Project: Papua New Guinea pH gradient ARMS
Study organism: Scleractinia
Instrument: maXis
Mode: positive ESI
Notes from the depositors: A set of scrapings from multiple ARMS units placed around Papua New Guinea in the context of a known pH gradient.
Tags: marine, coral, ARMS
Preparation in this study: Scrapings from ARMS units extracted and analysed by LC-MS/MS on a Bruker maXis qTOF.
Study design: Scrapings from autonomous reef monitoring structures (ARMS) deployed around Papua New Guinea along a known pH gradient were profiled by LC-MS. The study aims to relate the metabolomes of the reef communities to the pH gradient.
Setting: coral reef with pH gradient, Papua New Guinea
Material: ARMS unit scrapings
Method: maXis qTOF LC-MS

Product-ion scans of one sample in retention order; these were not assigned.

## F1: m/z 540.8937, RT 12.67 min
129.988;40  135.005;16  158.963;30  200.953;100  226.951;38  253.101;20
268.308;19  268.954;18  270.970;18  492.438;16

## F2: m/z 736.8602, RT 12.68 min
158.965;40  226.952;100  294.938;26  362.923;43  430.916;43  432.912;14
498.896;41  566.894;12  634.882;22  702.865;19

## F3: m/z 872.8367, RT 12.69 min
90.989;20  158.962;23  225.924;24  226.954;100  227.960;19  362.926;73
430.915;50  463.873;18  566.896;18  667.904;21

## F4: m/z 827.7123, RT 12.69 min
226.951;100  336.927;24  352.897;38  362.934;45  404.920;24  420.887;55
430.928;41  488.866;36  566.901;28  827.710;43

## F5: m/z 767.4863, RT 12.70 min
158.965;7  226.952;100  244.976;5  294.939;7  362.928;70  422.889;7
430.911;44  437.206;6  498.905;12  566.949;5

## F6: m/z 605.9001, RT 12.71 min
106.950;22  158.967;57  200.952;82  226.953;75  242.926;43  243.961;24
265.961;100  295.140;20  336.924;44  470.957;28

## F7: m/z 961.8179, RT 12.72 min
158.966;58  226.952;100  362.941;16  420.886;26  566.891;26  636.908;16
827.694;19  828.759;16  871.778;16  892.732;16

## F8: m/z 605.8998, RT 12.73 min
129.988;30  132.984;19  174.951;16  200.954;100  226.951;75  249.117;17
265.963;34  266.970;21  366.901;18  475.385;16

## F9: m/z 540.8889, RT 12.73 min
106.950;16  129.989;28  176.976;15  200.953;100  223.139;13  226.953;25
228.952;14  267.125;14  316.874;13  320.252;13

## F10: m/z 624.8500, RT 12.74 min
158.967;21  200.953;20  226.952;100  227.963;17  230.932;17  265.963;26
268.960;16  502.877;17  615.923;17  622.979;19

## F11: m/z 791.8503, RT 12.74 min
200.960;19  226.952;100  265.959;18  294.938;18  336.934;18  362.926;45
381.094;19  430.906;44  498.906;21  537.907;27

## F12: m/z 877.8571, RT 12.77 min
132.987;15  226.954;100  336.927;24  362.929;49  401.936;16  430.912;51
469.921;31  472.897;35  540.872;23  608.911;15

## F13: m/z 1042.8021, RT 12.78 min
226.952;95  227.961;30  362.923;22  430.914;55  498.906;84  566.892;60
634.878;100  702.875;28  770.855;40  838.847;31

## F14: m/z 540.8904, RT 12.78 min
129.987;31  135.002;25  158.962;15  176.947;16  200.952;100  226.952;17
243.940;13  269.941;13  270.996;15  538.326;13

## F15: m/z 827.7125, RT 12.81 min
158.964;29  226.952;100  336.927;27  352.896;27  352.924;38  404.917;28
420.889;42  430.916;69  702.892;27  827.707;74

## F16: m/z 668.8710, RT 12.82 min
158.966;20  159.967;14  226.953;100  294.940;18  362.927;52  430.917;31
431.915;12  498.903;43  566.890;43  634.866;30

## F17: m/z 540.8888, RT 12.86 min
135.002;59  185.080;19  200.953;100  226.952;43  230.944;23  265.960;18
270.974;37  294.955;24  381.428;22  471.328;18

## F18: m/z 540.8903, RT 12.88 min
106.960;22  129.987;16  135.002;20  158.965;33  200.950;100  221.965;18
226.955;55  265.961;20  394.259;17  539.245;23

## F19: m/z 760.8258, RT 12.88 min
226.950;100  238.948;21  242.926;30  294.938;36  352.905;22  354.900;21
362.932;36  420.886;37  488.866;28  498.908;27

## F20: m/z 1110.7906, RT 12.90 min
226.949;100  362.918;23  430.913;44  498.901;26  566.890;38  634.873;38
702.858;53  770.841;42  838.833;90  906.777;22

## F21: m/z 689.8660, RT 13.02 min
158.964;48  226.951;100  294.939;27  336.926;23  362.921;20  420.885;36
430.910;41  472.900;30  498.901;31  673.878;24

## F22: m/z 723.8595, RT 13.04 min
158.961;22  226.951;100  362.924;19  404.919;20  430.912;35  540.897;22
566.883;23  608.882;20  638.772;15  676.849;24

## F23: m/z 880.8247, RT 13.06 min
158.965;26  226.955;100  362.930;65  472.899;46  540.885;31  566.894;22
605.899;18  608.876;36  676.870;21  744.875;26

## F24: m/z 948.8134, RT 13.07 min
158.961;26  226.952;100  242.927;35  362.917;29  430.918;23  540.900;29
608.871;29  676.869;19  770.879;20  945.723;32

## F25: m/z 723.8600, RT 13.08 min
158.964;33  159.966;21  200.954;30  226.953;100  228.962;19  362.921;25
430.918;35  472.898;20  540.885;31  721.584;17

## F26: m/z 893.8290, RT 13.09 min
158.964;44  226.955;100  362.927;55  430.913;35  540.910;15  566.903;23
624.871;21  692.829;44  702.849;25  827.690;19

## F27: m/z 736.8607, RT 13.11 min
158.964;23  226.951;100  227.953;11  294.938;23  362.926;47  430.914;64
498.903;35  566.889;36  634.876;22  702.864;23

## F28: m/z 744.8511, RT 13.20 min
158.964;34  200.951;69  226.953;100  306.902;25  336.929;74  337.927;34
362.923;45  404.914;45  430.909;28  472.916;26

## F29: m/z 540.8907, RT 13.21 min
106.952;6  158.964;14  159.043;6  174.949;15  200.953;100  226.950;26
310.926;9  373.140;7  424.892;6  486.839;8

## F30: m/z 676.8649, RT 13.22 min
158.967;39  226.952;100  242.926;43  294.943;35  336.927;86  362.926;46
404.914;77  430.915;36  472.902;76  540.899;52

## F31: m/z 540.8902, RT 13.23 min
135.006;13  158.965;28  200.953;100  200.990;15  220.941;17  226.952;15
242.922;33  306.896;13  427.193;16  464.783;13

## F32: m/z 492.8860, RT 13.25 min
90.976;8  158.965;15  220.934;100  221.939;14  238.949;11  262.925;8
288.920;59  289.932;9  290.932;8  350.893;9

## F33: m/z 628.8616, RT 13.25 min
158.964;13  220.934;30  226.952;16  288.922;100  292.911;6  356.914;7
424.892;6  444.858;5  492.890;4  598.826;5

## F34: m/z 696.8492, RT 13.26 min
158.965;13  220.935;23  226.951;36  288.923;100  288.970;10  289.933;15
350.893;12  354.883;11  356.914;10  424.898;22

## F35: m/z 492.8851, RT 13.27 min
158.967;16  220.935;78  226.953;15  282.916;16  286.893;12  288.923;100
325.947;13  336.886;14  344.189;12  350.896;24

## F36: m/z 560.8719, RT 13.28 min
158.962;11  220.935;47  226.949;20  286.886;7  288.922;100  340.859;7
418.891;8  419.870;7  424.929;10  490.825;7

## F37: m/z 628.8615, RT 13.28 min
158.962;9  238.942;9  288.922;100  304.908;18  350.885;10  418.869;15
424.892;9  431.886;10  486.863;9  606.814;10

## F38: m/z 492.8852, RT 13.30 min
90.974;14  158.966;23  196.951;16  220.935;100  249.947;16  278.917;18
288.924;38  350.896;26  354.883;18  370.918;17

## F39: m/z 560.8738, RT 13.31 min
104.104;18  158.965;20  201.112;16  220.936;50  250.936;17  282.906;25
285.934;16  288.922;100  380.898;29  452.867;18
